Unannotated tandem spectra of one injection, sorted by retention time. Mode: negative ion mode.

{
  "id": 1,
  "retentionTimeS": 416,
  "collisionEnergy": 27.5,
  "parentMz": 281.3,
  "ms2": [[280.9,1.000],[263.2,0.616],[264.2,0.593],[271.8,0.476],[268.0,0.446],[262.4,0.328],[272.7,0.273],[236.8,0.215],[258.4,0.193],[260.1,0.173],[183.0,0.164],[265.0,0.142],[273.4,0.137],[268.7,0.133],[249.0,0.111],[127.0,0.099],[169.0,0.090],[243.1,0.082]]
}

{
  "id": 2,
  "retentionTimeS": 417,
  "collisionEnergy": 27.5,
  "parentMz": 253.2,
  "ms2": [[234.9,1.000],[243.8,0.472],[253.1,0.431],[233.9,0.315],[242.8,0.310],[244.7,0.286],[209.0,0.164],[231.1,0.151],[236.0,0.108],[231.8,0.092],[121.0,0.064],[110.0,0.061],[213.2,0.060],[221.4,0.055],[191.0,0.036],[236.9,0.034],[149.9,0.032],[210.1,0.030]]
}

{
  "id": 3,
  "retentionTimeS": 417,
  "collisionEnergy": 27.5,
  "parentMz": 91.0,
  "ms2": [[90.9,1.000],[70.9,0.065],[59.0,0.050],[88.9,0.031]]
}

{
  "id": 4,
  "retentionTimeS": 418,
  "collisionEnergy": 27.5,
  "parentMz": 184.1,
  "ms2": [[139.1,1.000],[165.1,0.894],[89.0,0.573],[101.0,0.204],[122.9,0.191],[141.0,0.186],[125.0,0.183],[92.0,0.166],[167.2,0.142],[140.1,0.129],[68.7,0.105],[57.0,0.071],[155.1,0.071],[165.9,0.070],[93.2,0.067],[153.1,0.066],[111.1,0.055],[97.0,0.048]]
}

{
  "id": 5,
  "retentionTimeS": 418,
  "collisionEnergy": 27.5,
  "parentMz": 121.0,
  "ms2": [[120.9,1.000],[76.9,0.035]]
}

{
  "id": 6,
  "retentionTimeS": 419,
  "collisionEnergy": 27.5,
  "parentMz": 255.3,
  "ms2": [[237.0,1.000],[255.2,0.692],[245.7,0.516],[211.1,0.306],[242.0,0.218],[233.1,0.183],[250.1,0.175],[238.1,0.153],[198.2,0.132],[246.5,0.118],[197.4,0.104],[233.8,0.095],[232.1,0.086],[166.4,0.082],[200.0,0.070],[183.4,0.068],[195.3,0.064],[228.1,0.058]]
}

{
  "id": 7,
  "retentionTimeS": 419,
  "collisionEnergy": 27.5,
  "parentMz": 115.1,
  "ms2": [[115.0,1.000],[71.0,0.039],[97.0,0.011],[74.9,0.010],[58.9,0.007],[85.1,0.006]]
}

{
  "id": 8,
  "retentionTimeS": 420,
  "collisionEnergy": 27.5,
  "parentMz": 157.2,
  "ms2": [[157.0,1.000],[113.0,0.071],[139.0,0.052],[101.1,0.013],[112.1,0.013],[114.1,0.010],[99.1,0.007],[140.1,0.007]]
}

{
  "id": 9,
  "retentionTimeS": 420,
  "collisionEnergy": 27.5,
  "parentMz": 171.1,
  "ms2": [[171.0,1.000],[153.1,0.226],[127.0,0.177],[152.3,0.062],[125.1,0.046],[153.9,0.040],[149.9,0.032],[126.0,0.030],[159.0,0.027],[128.1,0.017],[59.0,0.017],[75.1,0.016],[105.9,0.014],[143.0,0.011],[163.0,0.010],[87.0,0.008],[141.1,0.008],[110.1,0.007]]
}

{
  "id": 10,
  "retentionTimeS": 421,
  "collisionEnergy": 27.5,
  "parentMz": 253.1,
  "ms2": [[235.0,1.000],[244.2,0.576],[233.9,0.474],[243.3,0.389],[253.2,0.306],[235.9,0.134],[230.9,0.099],[230.3,0.082],[231.7,0.076],[209.1,0.075],[240.4,0.062],[223.3,0.049],[190.9,0.040],[112.9,0.038],[161.1,0.035],[179.1,0.034],[111.1,0.032],[192.1,0.023]]
}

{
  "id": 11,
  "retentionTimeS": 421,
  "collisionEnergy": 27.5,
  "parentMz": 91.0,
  "ms2": [[90.9,1.000],[71.0,0.043],[89.1,0.038],[59.1,0.030],[74.9,0.006]]
}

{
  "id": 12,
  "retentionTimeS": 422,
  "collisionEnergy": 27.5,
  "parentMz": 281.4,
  "ms2": [[272.1,1.000],[237.3,0.980],[262.9,0.720],[259.0,0.430],[273.0,0.389],[271.2,0.320],[278.8,0.314],[264.1,0.306],[258.3,0.192],[178.9,0.175],[238.3,0.163],[128.7,0.150],[268.6,0.126],[253.2,0.112],[222.9,0.111],[252.0,0.094],[267.6,0.083],[149.1,0.062]]
}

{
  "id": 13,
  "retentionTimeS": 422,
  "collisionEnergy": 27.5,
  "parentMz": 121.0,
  "ms2": [[120.9,1.000],[76.9,0.046],[93.0,0.006]]
}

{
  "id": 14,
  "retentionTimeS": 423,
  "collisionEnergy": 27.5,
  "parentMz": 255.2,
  "ms2": [[255.2,1.000],[237.0,0.717],[246.1,0.542],[244.8,0.343],[232.9,0.312],[238.0,0.221],[236.1,0.205],[247.2,0.178],[226.1,0.127],[228.1,0.123],[136.1,0.099],[211.0,0.096],[154.0,0.089],[242.2,0.086],[197.3,0.057],[102.0,0.052],[233.6,0.051],[188.2,0.051]]
}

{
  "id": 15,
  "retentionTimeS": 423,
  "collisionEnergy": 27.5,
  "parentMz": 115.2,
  "ms2": [[115.0,1.000],[97.0,0.015],[87.0,0.014],[71.0,0.013]]
}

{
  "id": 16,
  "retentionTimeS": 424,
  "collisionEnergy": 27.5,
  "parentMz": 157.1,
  "ms2": [[157.1,1.000],[112.9,0.064],[138.9,0.055],[110.9,0.016],[100.9,0.013],[137.8,0.011],[94.9,0.009],[127.1,0.009],[128.9,0.007],[85.1,0.007],[113.9,0.006],[59.0,0.006]]
}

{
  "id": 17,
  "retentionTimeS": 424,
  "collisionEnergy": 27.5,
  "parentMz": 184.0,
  "ms2": [[165.0,1.000],[138.9,0.841],[89.0,0.293],[100.7,0.244],[140.1,0.219],[184.2,0.180],[155.0,0.162],[141.1,0.083],[166.0,0.065],[126.1,0.055],[109.1,0.051],[147.2,0.050],[167.9,0.050],[57.0,0.043],[93.1,0.027],[97.1,0.027],[166.9,0.025],[111.2,0.024]]
}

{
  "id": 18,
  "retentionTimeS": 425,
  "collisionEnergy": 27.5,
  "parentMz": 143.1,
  "ms2": [[143.0,1.000],[125.0,0.078],[99.1,0.048],[101.0,0.012],[97.0,0.010],[111.9,0.005]]
}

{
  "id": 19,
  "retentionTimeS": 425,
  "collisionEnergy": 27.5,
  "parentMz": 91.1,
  "ms2": [[90.9,1.000],[58.9,0.064],[71.0,0.049],[89.0,0.032]]
}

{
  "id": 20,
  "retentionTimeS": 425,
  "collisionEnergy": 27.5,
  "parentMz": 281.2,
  "ms2": [[263.3,1.000],[271.8,0.878],[272.6,0.620],[258.3,0.577],[259.0,0.372],[237.0,0.365],[281.3,0.150],[264.2,0.117],[137.3,0.116],[254.1,0.069],[244.0,0.058],[165.0,0.055],[236.0,0.044],[237.9,0.031]]
}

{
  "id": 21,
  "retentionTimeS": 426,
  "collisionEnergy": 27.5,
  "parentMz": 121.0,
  "ms2": [[121.0,1.000],[77.1,0.055]]
}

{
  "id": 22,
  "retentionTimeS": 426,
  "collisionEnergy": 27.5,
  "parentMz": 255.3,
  "ms2": [[255.2,1.000],[237.1,0.638],[246.4,0.523],[234.0,0.253],[245.1,0.242],[235.9,0.187],[232.0,0.137],[211.1,0.114],[233.1,0.096],[237.9,0.090],[247.1,0.089],[207.0,0.084],[176.1,0.049],[240.9,0.049],[242.5,0.040],[223.3,0.037],[193.1,0.035],[139.1,0.026]]
}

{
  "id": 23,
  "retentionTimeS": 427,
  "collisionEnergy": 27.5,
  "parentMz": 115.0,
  "ms2": [[115.0,1.000],[71.0,0.023],[58.9,0.007],[112.0,0.006],[97.0,0.005]]
}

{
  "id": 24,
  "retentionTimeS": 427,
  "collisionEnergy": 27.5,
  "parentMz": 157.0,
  "ms2": [[157.1,1.000],[138.9,0.104],[113.1,0.099],[129.0,0.015],[112.0,0.013],[100.7,0.012],[128.1,0.011],[58.9,0.010],[114.0,0.006],[111.2,0.005],[84.0,0.005]]
}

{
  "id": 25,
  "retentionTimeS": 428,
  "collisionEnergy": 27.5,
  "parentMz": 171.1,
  "ms2": [[171.0,1.000],[127.1,0.307],[153.0,0.257],[126.3,0.089],[125.0,0.059],[150.0,0.059],[109.1,0.042],[75.0,0.035],[159.0,0.035],[143.0,0.026],[163.1,0.024],[87.2,0.024],[113.0,0.021],[154.0,0.019],[111.0,0.018],[85.2,0.014],[142.2,0.012],[76.8,0.010]]
}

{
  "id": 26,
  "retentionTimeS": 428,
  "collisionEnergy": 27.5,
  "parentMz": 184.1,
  "ms2": [[139.0,1.000],[165.1,0.780],[167.2,0.475],[89.0,0.422],[109.0,0.223],[124.9,0.220],[140.3,0.205],[101.1,0.118],[57.0,0.098],[121.1,0.090],[166.1,0.089],[91.9,0.083],[122.9,0.078],[141.1,0.060],[146.2,0.060],[96.8,0.052],[111.2,0.052],[101.9,0.048]]
}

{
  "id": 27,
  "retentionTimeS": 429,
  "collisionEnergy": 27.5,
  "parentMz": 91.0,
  "ms2": [[91.0,1.000],[71.0,0.070],[59.0,0.047],[88.9,0.028],[75.1,0.006]]
}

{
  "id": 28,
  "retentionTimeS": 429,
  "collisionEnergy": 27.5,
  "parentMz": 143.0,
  "ms2": [[143.1,1.000],[99.0,0.039],[125.1,0.035],[97.1,0.022],[113.0,0.006],[115.1,0.005]]
}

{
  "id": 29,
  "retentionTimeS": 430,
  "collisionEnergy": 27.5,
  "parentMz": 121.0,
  "ms2": [[120.9,1.000],[76.9,0.025],[93.1,0.009]]
}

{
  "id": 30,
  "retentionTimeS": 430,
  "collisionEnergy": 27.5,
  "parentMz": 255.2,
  "ms2": [[237.1,1.000],[255.3,0.655],[234.0,0.340],[245.9,0.296],[236.3,0.221],[246.9,0.153],[243.0,0.150],[241.9,0.123],[210.9,0.097],[215.9,0.086],[198.7,0.084],[209.7,0.080],[212.3,0.068],[232.1,0.066],[141.2,0.061],[237.9,0.061],[225.1,0.054],[232.9,0.052]]
}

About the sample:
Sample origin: Rattus norvegicus
MS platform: Thermo Q Exactive Orbitrap
Sample: material: brain tissue; method: negative mode, reversed phase C18-PFP; chromatography: Reversed phase; ACE Excel 2 C18-PFP (100 x 2.1mm, 2um)
Study: Cocaine administration and withdrawal
